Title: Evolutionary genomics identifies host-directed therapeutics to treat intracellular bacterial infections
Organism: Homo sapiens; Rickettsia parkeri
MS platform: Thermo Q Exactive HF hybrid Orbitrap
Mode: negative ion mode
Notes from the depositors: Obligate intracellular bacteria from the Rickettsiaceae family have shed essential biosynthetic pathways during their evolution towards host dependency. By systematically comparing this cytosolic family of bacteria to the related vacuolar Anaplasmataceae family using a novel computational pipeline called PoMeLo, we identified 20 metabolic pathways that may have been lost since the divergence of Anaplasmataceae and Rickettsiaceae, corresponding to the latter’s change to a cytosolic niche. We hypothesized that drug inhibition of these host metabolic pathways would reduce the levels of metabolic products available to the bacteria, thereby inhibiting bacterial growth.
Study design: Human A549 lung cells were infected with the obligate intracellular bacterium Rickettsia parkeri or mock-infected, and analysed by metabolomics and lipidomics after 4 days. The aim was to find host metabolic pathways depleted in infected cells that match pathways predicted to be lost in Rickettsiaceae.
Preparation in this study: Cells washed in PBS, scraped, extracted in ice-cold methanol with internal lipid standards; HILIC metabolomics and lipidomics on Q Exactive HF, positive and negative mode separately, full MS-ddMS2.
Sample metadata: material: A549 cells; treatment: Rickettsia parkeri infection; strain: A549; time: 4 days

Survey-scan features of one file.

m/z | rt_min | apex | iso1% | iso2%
311.1182 | 6.64 | 1.9e5 | - | -
221.8423 | 6.64 | 1.8e5 | - | -
203.7990 | 6.64 | 1.5e5 | - | -
541.2420 | 6.64 | 1.3e5 | - | -
108.9019 | 6.64 | 1.2e5 | - | -
400.1641 | 6.64 | 1.1e5 | - | -
161.8423 | 6.65 | 9.2e5 | 21 | 88
134.9432 | 6.65 | 4.5e5 | - | -
256.8219 | 6.65 | 4.1e5 | - | -
78.9590 | 6.65 | 3.2e5 | - | -
159.8451 | 6.65 | 2.1e5 | - | -
329.1272 | 6.65 | 2.1e5 | - | -
219.0444 | 6.65 | 1.0e5 | - | -
364.1878 | 6.65 | 9.9e4 | - | -
168.8321 | 6.65 | 9.6e4 | - | -
219.8452 | 6.66 | 2.9e5 | - | -
90.9885 | 6.66 | 1.8e5 | - | -
169.8337 | 6.66 | 1.4e5 | - | -
176.8365 | 6.66 | 1.1e5 | - | -
191.0196 | 6.66 | 1.0e5 | - | -
136.8629 | 6.66 | 7.2e5 | - | -
172.8423 | 6.66 | 3.9e5 | 21 | 80
210.9313 | 6.66 | 1.6e5 | - | -
164.8741 | 6.66 | 1.4e5 | - | -
167.8366 | 6.66 | 1.0e5 | - | -
160.8788 | 6.67 | 5.3e5 | - | -
162.8764 | 6.67 | 4.6e5 | - | -
208.9345 | 6.67 | 4.5e5 | - | -
174.9467 | 6.68 | 2.6e5 | - | -
138.8600 | 6.68 | 1.1e5 | - | -
134.8945 | 6.69 | 7.0e5 | - | -
285.0317 | 6.73 | 3.7e5 | - | -
287.0285 | 6.73 | 1.2e5 | - | -
249.0550 | 6.73 | 5.2e5 | 11 | 5
102.9568 | 6.75 | 1.7e5 | - | -
213.8796 | 6.75 | 1.3e5 | - | -
70.9460 | 6.75 | 1.1e6 | - | -
663.2921 | 6.75 | 3.4e5 | 29 | -
140.9757 | 6.76 | 7.6e5 | - | -
72.9431 | 6.76 | 7.3e5 | - | -
87.9726 | 6.76 | 5.8e5 | - | -
89.9696 | 6.76 | 3.8e5 | - | -
123.9491 | 6.76 | 1.7e5 | - | -
356.9828 | 6.76 | 1.4e5 | - | -
355.9842 | 6.76 | 1.4e5 | - | -
246.9821 | 6.76 | 1.3e5 | - | -
409.9860 | 6.76 | 1.2e5 | 44 | 63
125.9462 | 6.77 | 1.8e5 | - | -
74.9401 | 6.77 | 1.2e5 | - | -
100.9335 | 6.78 | 1.0e6 | - | -
462.9895 | 6.79 | 1.4e5 | - | -
106.9227 | 6.79 | 1.2e5 | - | -
464.9864 | 6.79 | 1.0e5 | 25 | -
70.9460 | 6.80 | 1.0e6 | - | -
142.9727 | 6.80 | 6.7e5 | - | -
195.9760 | 6.80 | 6.0e5 | - | -
154.8686 | 6.80 | 5.1e5 | - | -
197.9730 | 6.80 | 2.7e5 | - | -
144.9698 | 6.80 | 2.3e5 | - | -
301.9823 | 6.80 | 2.0e5 | - | -
248.9792 | 6.80 | 1.9e5 | - | -
176.8257 | 6.80 | 1.2e5 | - | -
135.8946 | 6.80 | 1.2e6 | - | -
168.8361 | 6.80 | 1.0e6 | - | -
144.9233 | 6.80 | 9.4e5 | - | -
157.8626 | 6.80 | 5.5e5 | - | -
132.9001 | 6.80 | 5.0e5 | - | -
156.8656 | 6.80 | 3.3e5 | - | -
174.8289 | 6.80 | 3.3e5 | - | -
137.8917 | 6.80 | 3.3e5 | - | -
150.8894 | 6.80 | 2.8e5 | - | -
151.8739 | 6.80 | 2.2e5 | - | -
133.9235 | 6.80 | 1.6e5 | - | -
194.9057 | 6.80 | 1.3e5 | - | -
101.9337 | 6.80 | 1.3e5 | - | -
329.4827 | 6.81 | 1.3e5 | - | -
250.9762 | 6.81 | 1.3e5 | - | -
330.4812 | 6.81 | 1.1e5 | - | -
193.9789 | 6.82 | 4.6e5 | - | -
303.9795 | 6.82 | 1.9e5 | - | -
354.9857 | 6.82 | 1.3e5 | - | -
328.4843 | 6.82 | 1.3e5 | - | -
145.9235 | 6.82 | 1.0e5 | - | -
80.9772 | 6.83 | 1.4e5 | - | -
113.9261 | 6.83 | 1.2e5 | - | -
99.9258 | 6.84 | 4.2e5 | - | -
134.9221 | 6.84 | 1.3e5 | - | -
216.9053 | 6.86 | 5.0e5 | - | -
271.9057 | 6.86 | 1.0e5 | - | -
484.5566 | 6.87 | 1.0e5 | - | -
334.6941 | 6.89 | 1.1e6 | - | -
336.6913 | 6.89 | 5.3e5 | - | -
410.6238 | 6.89 | 1.8e5 | - | -
130.9575 | 6.89 | 1.8e5 | - | -
482.5592 | 6.89 | 1.5e5 | - | -
122.9257 | 6.89 | 1.5e5 | - | -
338.6885 | 6.89 | 1.5e5 | - | -
404.6320 | 6.89 | 1.5e5 | - | -
343.8411 | 6.89 | 1.5e5 | - | -
480.5620 | 6.89 | 1.3e5 | - | -
